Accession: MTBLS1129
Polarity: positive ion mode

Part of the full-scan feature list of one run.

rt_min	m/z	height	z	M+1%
7.27	282.635	2.0e4	-	-
7.27	104.106	1.3e4	-	-
7.28	197.172	1.6e4	-	-
7.28	421.268	9.4e3	-	-
7.28	354.291	6.5e3	-	-
7.28	243.210	6.3e3	1	24
7.28	526.548	3.7e3	-	-
7.28	335.151	2.1e4	1	21
7.28	261.219	1.4e4	-	-
7.28	301.200	8.8e3	-	-
7.28	385.165	5.0e3	1	28
7.29	564.260	1.8e4	-	-
7.29	549.296	1.2e4	-	-
7.29	586.240	4.2e3	-	-
7.29	333.150	4.4e3	1	22
7.30	570.277	5.9e3	1	25
7.30	340.392	5.4e3	-	-
7.30	582.232	5.3e3	-	-
7.30	751.410	7.1e3	-	-
7.30	265.650	5.6e3	-	-
7.30	450.302	5.4e3	-	-
7.31	429.780	4.9e3	2	55
7.31	229.139	4.7e3	-	-
7.31	514.325	2.4e4	-	-
7.31	492.572	4.3e3	-	-
7.31	218.148	3.6e3	-	-
7.32	459.770	7.6e3	2	88
7.32	515.337	6.3e3	-	-
7.32	442.789	4.7e3	-	-
7.32	189.131	1.3e4	2	35
7.32	423.258	1.2e4	1	35
7.32	456.224	1.1e4	1	24
7.32	411.203	6.5e3	1	26
7.32	523.182	3.7e3	-	-
7.33	319.193	1.6e4	1	20
7.33	206.107	1.0e4	2	26
7.33	393.232	9.3e3	1	23
7.33	366.270	8.6e3	2	63
7.33	265.250	6.0e3	-	-
7.33	417.237	5.7e3	-	-
